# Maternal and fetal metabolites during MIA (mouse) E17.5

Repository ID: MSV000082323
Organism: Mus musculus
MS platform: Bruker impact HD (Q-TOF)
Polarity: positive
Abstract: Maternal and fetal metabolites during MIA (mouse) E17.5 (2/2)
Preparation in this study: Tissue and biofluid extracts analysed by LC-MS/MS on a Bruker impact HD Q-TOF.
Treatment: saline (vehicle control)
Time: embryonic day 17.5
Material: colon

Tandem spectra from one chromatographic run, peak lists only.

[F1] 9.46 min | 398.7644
163.012,"34"
184.069,"16"
216.976,"23"
319.197,"34"
331.211,"14"
337.204,"100"
338.211,"30"
339.210,"20"
367.197,"17"
398.765,"28"

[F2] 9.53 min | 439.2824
95.084,"6"
127.015,"9"
155.011,"21"
183.042,"66"
201.051,"17"
313.276,"100"
314.283,"14"
337.208,"9"
421.273,"27"
437.207,"6"

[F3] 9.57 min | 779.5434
146.982,"3"
184.074,"28"
337.201,"3"
398.260,"10"
398.759,"5"
401.267,"100"
402.269,"23"
478.330,"5"
587.903,"5"
588.405,"4"

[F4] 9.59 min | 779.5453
184.074,"26"
385.275,"4"
398.259,"6"
399.263,"3"
401.267,"100"
402.270,"25"
403.271,"3"
478.327,"4"
587.900,"7"
588.403,"5"

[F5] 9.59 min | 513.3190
155.012,"5"
173.023,"4"
341.307,"100"
342.309,"18"
343.313,"4"
369.340,"18"
370.338,"3"
477.296,"6"
495.306,"3"

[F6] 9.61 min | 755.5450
125.000,"3"
184.074,"100"
185.076,"4"
337.205,"5"
377.268,"10"
401.267,"35"
402.271,"8"
478.327,"4"
575.898,"5"
576.405,"4"

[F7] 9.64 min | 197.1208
109.104,"15"
116.990,"10"
131.003,"48"
133.076,"12"
149.011,"100"
150.013,"14"
167.025,"68"
170.005,"11"
184.110,"10"
197.122,"59"

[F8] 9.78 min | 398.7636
95.087,"8"
151.152,"9"
216.982,"13"
314.206,"9"
330.140,"7"
337.206,"100"
345.747,"9"
355.217,"24"
365.318,"10"
396.419,"11"

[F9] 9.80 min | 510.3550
142.028,"22"
155.003,"10"
338.342,"15"
341.301,"27"
369.341,"63"
370.347,"23"
450.314,"9"
492.343,"26"
508.338,"10"
510.353,"100"

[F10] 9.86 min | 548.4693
104.106,"14"
184.073,"60"
219.174,"42"
220.178,"14"
270.280,"45"
271.277,"5"
286.988,"6"
288.294,"5"
369.345,"7"
548.468,"100"

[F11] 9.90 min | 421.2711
155.011,"72"
159.009,"18"
169.027,"54"
263.232,"18"
265.253,"36"
267.266,"66"
304.686,"47"
337.202,"20"
375.264,"28"
421.274,"100"

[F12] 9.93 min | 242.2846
79.055,"8"
81.004,"6"
121.005,"9"
125.130,"6"
151.048,"10"
186.970,"8"
202.037,"9"
222.117,"7"
233.129,"6"
242.287,"100"

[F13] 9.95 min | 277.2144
134.059,"9"
150.052,"8"
151.061,"35"
161.055,"13"
166.087,"65"
210.125,"8"
225.108,"10"
253.155,"9"
264.964,"8"
277.211,"100"

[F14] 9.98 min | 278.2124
97.974,"2"
134.061,"4"
150.055,"5"
151.065,"36"
166.088,"34"
167.089,"7"
168.958,"2"
235.167,"2"
246.129,"2"
278.211,"100"

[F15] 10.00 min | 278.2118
134.062,"4"
135.066,"3"
150.055,"7"
151.062,"39"
152.069,"4"
166.086,"29"
167.090,"7"
233.121,"1"
237.062,"1"
278.212,"100"

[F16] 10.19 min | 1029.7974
146.981,"5"
473.237,"3"
542.493,"21"
543.496,"9"
666.487,"23"
667.485,"11"
725.558,"100"
726.561,"45"
727.565,"8"

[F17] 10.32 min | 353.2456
184.040,"4"
184.073,"78"
239.232,"5"
264.195,"5"
264.270,"65"
265.271,"26"
331.305,"8"
343.288,"21"
343.793,"19"
353.244,"100"

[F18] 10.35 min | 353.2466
149.099,"4"
184.074,"100"
185.075,"17"
264.268,"67"
265.271,"22"
322.259,"5"
331.307,"9"
343.289,"34"
343.788,"26"
353.246,"25"

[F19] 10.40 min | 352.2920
86.099,"4"
125.003,"8"
184.073,"100"
256.268,"14"
264.270,"52"
265.272,"7"
331.302,"8"
343.287,"18"
343.788,"12"
350.303,"5"

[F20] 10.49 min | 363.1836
140.987,"29"
155.002,"12"
169.018,"13"
185.013,"29"
189.005,"27"
229.037,"16"
267.090,"12"
346.218,"14"
361.181,"13"
363.181,"100"

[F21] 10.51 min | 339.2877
95.093,"2"
109.104,"4"
163.148,"2"
222.077,"2"
237.149,"3"
268.252,"2"
287.899,"1"
337.107,"4"
337.273,"8"
339.288,"100"

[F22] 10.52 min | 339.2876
95.082,"1"
97.099,"1"
171.068,"1"
207.101,"1"
226.092,"1"
227.134,"1"
309.221,"1"
337.097,"5"
337.271,"13"
339.287,"100"

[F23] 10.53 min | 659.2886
339.197,"3"
339.244,"4"
339.288,"100"
340.289,"39"
341.297,"10"
343.759,"3"
345.203,"4"
351.230,"5"
363.214,"5"
659.290,"98"

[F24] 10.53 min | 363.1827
140.984,"32"
171.021,"25"
184.073,"36"
189.010,"19"
199.031,"22"
211.030,"26"
213.017,"23"
213.038,"21"
284.314,"20"
363.188,"100"

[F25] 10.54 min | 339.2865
81.070,"5"
124.996,"2"
131.003,"2"
199.175,"2"
236.181,"2"
285.275,"3"
337.105,"11"
337.206,"3"
337.273,"37"
339.287,"100"

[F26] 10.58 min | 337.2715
95.086,"10"
180.962,"10"
190.125,"8"
202.168,"8"
205.145,"10"
270.239,"7"
281.097,"8"
335.212,"12"
335.270,"11"
337.271,"100"

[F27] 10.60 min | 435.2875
83.086,"3"
113.000,"18"
135.118,"2"
169.026,"100"
170.030,"5"
187.034,"7"
267.266,"4"
435.288,"18"

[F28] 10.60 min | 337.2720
146.069,"4"
166.016,"4"
213.954,"5"
275.218,"5"
294.742,"8"
296.194,"5"
298.182,"4"
331.214,"14"
335.258,"16"
337.269,"100"

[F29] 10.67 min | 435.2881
95.079,"2"
113.000,"26"
168.994,"4"
169.027,"100"
170.028,"4"
186.010,"2"
187.028,"4"
351.187,"2"
395.228,"4"
435.291,"16"

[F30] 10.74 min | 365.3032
161.133,"4"
170.813,"5"
184.067,"6"
184.125,"4"
264.266,"4"
320.139,"4"
363.180,"6"
363.226,"4"
363.288,"53"
365.305,"100"

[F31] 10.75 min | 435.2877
97.102,"3"
112.999,"13"
169.027,"100"
170.029,"4"
179.185,"2"
185.017,"2"
187.048,"2"
199.184,"2"
233.114,"2"
433.281,"3"

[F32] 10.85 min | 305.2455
192.944,"3"
238.866,"4"
243.930,"6"
271.240,"4"
305.244,"100"

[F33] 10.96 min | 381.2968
107.082,"6"
189.004,"16"
203.186,"8"
311.857,"9"
339.183,"14"
349.357,"8"
359.188,"9"
374.067,"7"
379.290,"7"
381.296,"100"

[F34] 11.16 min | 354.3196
95.017,"13"
125.000,"11"
184.075,"100"
264.267,"38"
313.299,"10"
332.306,"10"
343.796,"13"
344.291,"12"
349.343,"9"
354.319,"17"

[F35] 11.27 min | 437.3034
83.085,"5"
97.101,"5"
112.998,"17"
139.149,"4"
169.027,"100"
170.028,"7"
249.263,"10"
394.763,"5"
403.253,"5"
437.303,"21"

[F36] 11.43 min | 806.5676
146.982,"43"
184.074,"99"
621.487,"14"
623.496,"16"
624.504,"8"
745.478,"13"
746.479,"8"
747.491,"20"
804.553,"50"
806.566,"100"

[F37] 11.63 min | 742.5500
125.000,"3"
164.009,"2"
184.074,"100"
185.077,"5"
601.522,"17"
602.528,"9"
603.540,"11"
604.534,"4"
703.475,"4"
740.562,"4"

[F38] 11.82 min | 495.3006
184.073,"14"
185.080,"2"
263.978,"2"
312.350,"2"
323.875,"2"
383.343,"2"
490.371,"2"
492.429,"3"
493.541,"2"
495.300,"100"

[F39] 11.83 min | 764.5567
86.098,"2"
125.001,"3"
146.985,"4"
184.074,"100"
185.078,"5"
625.519,"5"
705.479,"3"
761.572,"2"
762.548,"3"
764.558,"17"

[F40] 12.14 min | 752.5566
184.075,"100"
361.275,"64"
362.281,"30"
390.275,"27"
392.294,"16"
609.529,"20"
611.537,"16"
749.531,"14"
750.545,"66"
752.553,"84"

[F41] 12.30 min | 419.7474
125.001,"50"
149.022,"53"
154.996,"29"
163.014,"65"
167.003,"30"
174.993,"29"
184.074,"100"
225.043,"29"
265.079,"29"
361.165,"71"

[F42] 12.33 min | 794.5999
117.091,"3"
125.002,"4"
184.074,"100"
185.075,"6"
651.535,"21"
652.538,"10"
653.540,"4"
791.579,"4"
792.564,"13"
794.605,"18"

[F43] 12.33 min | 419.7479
86.096,"39"
163.011,"28"
179.039,"27"
184.074,"100"
187.005,"24"
203.023,"23"
223.029,"24"
229.039,"24"
361.169,"67"
363.166,"23"

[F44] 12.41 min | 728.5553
184.073,"100"
185.078,"5"
337.274,"29"
339.289,"21"
390.276,"9"
585.524,"8"
587.539,"7"
685.438,"7"
726.544,"23"
728.554,"20"

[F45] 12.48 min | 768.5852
125.000,"4"
184.074,"100"
185.077,"6"
627.533,"9"
628.534,"4"
629.554,"5"
766.574,"8"
768.587,"12"

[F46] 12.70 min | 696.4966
157.122,"22"
184.075,"52"
238.251,"26"
264.268,"100"
336.231,"53"
361.276,"96"
362.279,"33"
555.475,"32"
682.549,"24"
696.490,"81"

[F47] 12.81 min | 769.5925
124.999,"4"
184.074,"100"
185.076,"7"
385.276,"9"
625.510,"4"
629.555,"6"
707.500,"5"
766.567,"7"
767.565,"4"
769.593,"9"

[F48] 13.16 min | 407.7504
86.097,"23"
125.001,"25"
163.016,"48"
169.017,"17"
184.071,"20"
185.012,"19"
337.168,"100"
338.172,"18"
339.163,"19"
407.746,"26"

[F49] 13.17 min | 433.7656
86.096,"32"
163.012,"33"
179.012,"21"
181.019,"22"
184.076,"100"
269.078,"23"
358.165,"21"
361.172,"69"
367.203,"39"
400.767,"21"

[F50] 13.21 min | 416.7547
155.034,"62"
161.011,"53"
184.074,"100"
230.943,"60"
282.109,"57"
334.119,"57"
346.191,"65"
364.188,"81"
395.788,"65"
406.755,"61"

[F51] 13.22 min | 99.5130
79.001,"35"
88.007,"49"
89.002,"12"
94.942,"8"
97.010,"100"
97.983,"5"
98.008,"19"

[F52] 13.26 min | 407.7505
86.098,"25"
163.014,"23"
174.989,"15"
184.073,"49"
334.169,"31"
337.167,"100"
338.168,"21"
339.164,"24"
354.197,"23"
407.752,"41"

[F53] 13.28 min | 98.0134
74.938,"40"
88.007,"100"
92.950,"36"

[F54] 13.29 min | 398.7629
86.096,"13"
163.017,"16"
319.195,"11"
331.216,"25"
337.204,"100"
338.207,"20"
339.220,"41"
355.216,"16"
357.231,"18"
398.762,"40"

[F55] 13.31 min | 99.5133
74.938,"3"
83.991,"6"
87.007,"13"
88.004,"35"
88.054,"3"
88.994,"5"
96.009,"11"
97.011,"100"
98.010,"9"

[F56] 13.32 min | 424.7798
125.001,"20"
163.016,"20"
313.211,"16"
337.164,"18"
337.205,"16"
343.195,"91"
344.201,"14"
361.208,"63"
399.768,"22"
424.780,"100"

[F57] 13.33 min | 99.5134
77.995,"8"
79.007,"11"
79.020,"8"
82.000,"9"
87.005,"61"
88.004,"30"
88.025,"9"
96.010,"100"
97.010,"92"
98.008,"9"

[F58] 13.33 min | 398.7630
86.097,"9"
163.016,"10"
319.194,"13"
331.215,"26"
337.206,"100"
338.210,"22"
339.220,"32"
355.214,"17"
357.232,"16"
398.763,"48"

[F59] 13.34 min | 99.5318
79.001,"5"
87.005,"37"
87.096,"6"
88.005,"8"
88.024,"24"
90.863,"5"
90.946,"4"
96.009,"47"
96.888,"5"
97.010,"100"

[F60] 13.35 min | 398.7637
86.095,"10"
163.017,"10"
319.194,"12"
331.216,"19"
337.206,"100"
338.211,"20"
339.221,"24"
355.215,"14"
357.229,"13"
398.764,"39"
